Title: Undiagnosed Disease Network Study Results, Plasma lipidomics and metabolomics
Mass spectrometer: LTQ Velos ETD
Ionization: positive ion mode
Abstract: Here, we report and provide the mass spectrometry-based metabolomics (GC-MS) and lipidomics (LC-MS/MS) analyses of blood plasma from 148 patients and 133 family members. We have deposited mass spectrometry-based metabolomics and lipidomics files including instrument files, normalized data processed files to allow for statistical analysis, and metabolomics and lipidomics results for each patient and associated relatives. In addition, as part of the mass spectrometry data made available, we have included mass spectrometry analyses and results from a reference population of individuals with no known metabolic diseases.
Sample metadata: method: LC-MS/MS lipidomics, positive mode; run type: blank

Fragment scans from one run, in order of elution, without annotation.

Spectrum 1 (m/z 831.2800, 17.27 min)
> 20 %: [814.7619,813.6679,812.8657,796.0214,787.5158,771.4291,755.4302,742.9774,731.4094,701.5257,669.1824,643.4548,609.1479,587.2507,585.4221,539.4255,529.2494,475.1588,441.3162,425.1989]
5–20 %: [757.3998,745.8085,726.7163,685.5534,629.4569,573.5822,559.4459,515.4111]

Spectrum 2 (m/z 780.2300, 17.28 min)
> 20 %: [361.0289,359.0296,357.0681,356.0719,355.0712,343.0175,341.0166,299.0623,285.0101,282.0529,281.0519,223.0638,184.0735]
5–20 %: [764.1636,431.0907,360.0302,342.0220,301.0581,300.0638,287.0074,286.0103,283.0490,268.9962,266.9992,225.0464,207.0335,149.0457]
≤ 5 %: [194.0655]

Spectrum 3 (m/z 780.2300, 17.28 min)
> 20 %: [521.2183,447.1436,446.1811,445.1248,431.1312,429.1140,373.1095,372.1151,371.1127,357.1259,355.1080]
5–20 %: [762.4205,520.1954,519.2363,505.1766,430.1948,356.1039,343.1349,342.1534,341.0107,299.0965,297.0738,283.0990,281.0635,267.0905,225.0290,224.1724,223.1499]

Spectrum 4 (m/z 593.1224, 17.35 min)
> 20 %: [418.9965,400.9859,149.0453]
5–20 %: [489.0569,416.9812,371.0662,344.9773,297.0471,281.0518,237.0801,221.0852,163.0610,147.0661]
≤ 5 %: [593.1234,505.0509,431.0337,415.0388,355.0706,326.9671,299.0625,285.0104,266.9991,239.0950,225.0423,181.0719,167.0556,123.0419,107.0527]

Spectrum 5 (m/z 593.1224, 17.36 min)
> 20 %: [489.0213,400.9973]
5–20 %: [575.4178,505.1136]
≤ 5 %: [585.0101,584.0157,576.4086,574.6331,557.3510,549.1359,535.2928,533.3387,532.5992,493.2113,487.9418,479.2811,463.2231,462.3504,418.9987,415.0388,407.1516,371.2369,335.1613,327.1628,237.0694,220.9940,163.0424]

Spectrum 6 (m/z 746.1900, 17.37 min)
> 20 %: [355.0708,299.0624,281.0516,223.0642]
5–20 %: [429.0890,415.0377,400.9854,359.0294,341.0198,285.0102,267.0003,225.0430]
≤ 5 %: [534.9745,489.0575,460.9564,418.9956,373.0827,371.1010,344.9789,297.0835,239.0942,221.0845,207.0330,149.0452]

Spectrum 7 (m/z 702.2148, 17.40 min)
> 20 %: [685.5891,684.6410]
5–20 %: [694.0222,683.6859,667.5708,666.9319,657.8374,642.4924,641.5514,617.2682,613.5074,595.1531,572.4560,571.5024,503.3625,385.3041,370.9928]
≤ 5 %: [693.2319,644.4941,607.4081,579.2980,499.3763,483.5223,399.2621,397.2406,311.3829,271.1981,267.1338]

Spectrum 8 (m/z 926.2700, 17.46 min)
> 20 %: [359.0296,357.0694,356.0723,355.0708,341.0182]
5–20 %: [431.0862,430.0900,429.0889,371.1034,361.0267,360.0302,343.0182,342.0183,299.0630,287.0029,286.0091,285.0103,282.0537,281.0518,267.0006,225.0457,223.0641,149.0447]
≤ 5 %: [867.1083,385.0946,300.0648,275.1984,273.1046]

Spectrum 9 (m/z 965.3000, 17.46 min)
> 20 %: [948.9320,947.3737,935.3569,905.6939,904.9845,901.1912,880.1050,877.1952,875.9926,862.8280,837.1041,835.7050,773.7759,759.6743,751.2492,743.3698,680.5905,657.6981,631.3865,619.5338,603.4401,592.0141,549.3002,533.3054,521.0839,447.2045,433.3866,407.3345]

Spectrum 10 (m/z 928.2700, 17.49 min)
> 20 %: [893.1687,431.0785]
5–20 %: [891.8007,447.2805,433.0757,432.0693,430.1442,429.1577,373.1131,372.1849,358.0746,357.0753,356.0483,355.0891]
≤ 5 %: [877.2162,654.3745,522.0881,507.1747,505.1721,448.1476,446.1352,445.0935,375.0875,374.2105,371.2313,359.1464,343.0666,341.0853]

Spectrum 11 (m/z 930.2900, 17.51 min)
> 20 %: [930.3483,929.5663]

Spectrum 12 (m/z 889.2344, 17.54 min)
> 20 %: [871.6730,870.9791,853.4733,844.9987,829.2672,827.9969,804.5419,789.4581,785.1959,770.7310,769.5581,759.4757,743.3913,731.5459,701.3250,685.3214,657.4039,645.5427,644.8872,639.6146,601.3757,573.3746,529.3571,429.1981,428.5151,354.9975,341.0922,244.0441]

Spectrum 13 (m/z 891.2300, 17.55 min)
> 20 %: [873.7006,872.9313,861.4779,855.7463,854.9466,833.5597,831.1656,816.9370,803.6411,761.6141,717.4792,714.9431,703.6608,687.3727,683.5530,647.5916,605.4797,603.5795,573.2712,563.4037,543.2871,431.0556,430.0756,356.2197,355.1182,311.3523]
5–20 %: [805.7354,659.3907]

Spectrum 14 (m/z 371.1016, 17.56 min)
> 20 %: [355.0710,285.0102,266.9998]
5–20 %: [299.0623,281.0519,149.0454]
≤ 5 %: [339.0390,311.2963,309.2789,268.9781,268.2639,255.1212,209.0799,167.0558,147.1169,133.0865,129.0551,111.0439,109.1010,101.0600,95.0855,91.0572]

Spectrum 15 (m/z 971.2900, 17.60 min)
> 20 %: [955.2435,953.7456,952.8550,941.6176,936.2483,927.5141,913.8291,911.3761,909.9827,908.8243,886.4193,883.7890,841.6141,827.6278,793.6265,785.5100,746.7047,733.2927,697.4285,677.7343,655.5558,653.4700,606.4979,583.2820,581.4497,579.3553,527.2162,437.4613]

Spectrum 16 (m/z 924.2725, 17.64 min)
> 20 %: [359.0291,355.0710,341.0191,299.0630,285.0103,281.0516]
5–20 %: [429.0899,266.9995,225.0436,223.0643,149.0453]
≤ 5 %: [850.3228,818.7256,744.1026,566.8946,534.7606,415.0398,412.7472,371.1037,273.2069,230.1211,221.0852,165.0181,139.0205]

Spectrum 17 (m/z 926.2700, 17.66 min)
> 20 %: [891.3354,890.6694,431.1255,430.1568,429.0657,355.1237]
5–20 %: [889.8579,653.2719,505.2729,503.3326,447.1382,446.1911,445.2274,373.0893,372.1694,371.1240,357.1755,356.1355,281.1950]
≤ 5 %: [652.4297,579.3421,577.3291,521.1853,504.2711,342.2051,341.0977,299.1573,267.0598]

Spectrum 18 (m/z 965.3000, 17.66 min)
> 20 %: [950.3753,948.8507,948.0449,947.1531,943.2955,934.9649,930.8704,911.3180,906.7820,905.6744,904.7838,877.4745,797.8610,781.5799,753.7324,747.6534,733.5005,715.0385,680.6837,662.4504,603.4576,576.2835,555.4756,498.5698,399.7256,395.2331,337.1165]
5–20 %: [929.8444]

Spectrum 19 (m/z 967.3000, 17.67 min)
> 20 %: [950.6699,949.5750,948.7585,923.4138,909.1045,904.5205,895.7844,892.9005,854.6099,850.5617,835.6113,804.0192,777.6915,775.7656,751.4172,739.6836,713.6613,711.4178,687.3507,678.7944,635.4323,634.5967,608.5179,591.3293,519.2893,313.2923,283.1323,269.3343]

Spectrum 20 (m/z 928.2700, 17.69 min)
> 20 %: [893.2303,431.0973]
5–20 %: [892.0881,521.2723,446.2073,433.0956,432.1241,430.1324,429.1020,373.1719,371.1829,358.1573,357.1133,356.1166,355.0790,343.0797]
≤ 5 %: [890.9384,653.4051,580.2214,505.1779,449.1870,448.2054,447.1152,374.2965,372.1530,359.0530,342.1061,341.0515]

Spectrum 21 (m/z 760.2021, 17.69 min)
> 20 %: [359.0293,355.0711,341.0189,299.0626,285.0103,281.0518,223.0643]
5–20 %: [429.0899,267.0000,225.0436,207.0329,184.0739,149.0453]
≤ 5 %: [415.0377,400.9863,371.1029,344.9760,339.0417,297.0840,221.0855,209.0120,167.0559,147.0663]

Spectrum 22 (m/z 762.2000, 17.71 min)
> 20 %: [359.0298,357.0687,356.0721,355.0713,343.0176,341.0182,301.0594,299.0624,285.0100,283.0490,282.0521,281.0519,225.0462,223.0641]
5–20 %: [431.0883,429.0867,361.0276,360.0286,342.0195,300.0631,287.0075,286.0100,268.9968,266.9998,227.0386,224.0643,184.0738,149.0452]

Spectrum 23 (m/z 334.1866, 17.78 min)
> 20 %: [317.2658,316.3244,299.1972,215.2508,169.0839,113.0907,101.1324,99.0893]
5–20 %: [298.2183,290.1669,274.2753,271.1552,243.2079,241.2838,204.2364,181.1969,171.1973,167.2191,157.1437,155.1409,153.1508,149.1672,145.1194,143.0136,141.1737,127.1020,125.1560,115.1549]

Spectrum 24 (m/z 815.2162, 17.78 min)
> 20 %: [797.5926,796.5718,768.8487,554.4008,550.0059,548.8741,491.9607,457.5387,424.0377,369.3306,298.9313,184.0738,161.8379,147.0641,121.0173,111.1084,96.0135]

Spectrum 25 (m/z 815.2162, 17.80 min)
> 20 %: [799.1891,725.1844]
5–20 %: [797.6882,711.2717,637.0891,221.1176]
≤ 5 %: [796.8782,779.2983,755.7425,754.9861,727.4221,726.4012,723.4655,701.4614,685.5655,627.4352,625.4065,623.0933,563.1370,527.3018,489.0987,429.0505,397.2933,355.1355,339.1941,310.8816,309.2549,239.0353]

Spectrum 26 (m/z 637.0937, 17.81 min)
> 20 %: [460.9524,221.0849,149.0452]
5–20 %: [581.2447,549.0237,478.9634,475.0043,415.0377,344.9773,341.0189,326.9665,299.0627,281.0515,239.0955,167.0558,147.0660]
≤ 5 %: [532.9910,525.1833,458.9775,400.9850,359.0287,355.0702,285.0118,225.0432,91.0574]

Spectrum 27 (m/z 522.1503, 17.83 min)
> 20 %: [415.0378,299.0625,281.0518,149.0453]
5–20 %: [359.0294,344.9774,341.0189,326.9667,221.0851,167.0559,147.0661]
≤ 5 %: [503.5029,503.1105,399.0083,239.0956,225.0433]

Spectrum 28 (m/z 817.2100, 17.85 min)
> 20 %: [675.5966,281.2037,212.7714,190.2263,140.1678,114.0205]

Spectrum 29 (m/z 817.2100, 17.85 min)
> 20 %: [801.2379,799.8217,727.2790,726.4063]
5–20 %: [757.6768,757.0262,725.1444,713.2290,687.4435,639.2639]
≤ 5 %: [802.0051,798.8641,781.6202,771.6351,759.5845,758.8643,729.4056,717.4040,638.3440,629.5795,625.1504,615.5575,565.2042,543.4101,515.4299,443.4395,387.4682,221.1958]

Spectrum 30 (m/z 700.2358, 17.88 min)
> 20 %: [355.0709,285.0102,281.0517]
5–20 %: [299.0625,266.9995,225.0435,223.0643,149.0451]
≤ 5 %: [415.0370,371.1031,369.1248,359.0305,341.0177,339.0380,297.0826,221.0840,207.0331,147.0660]
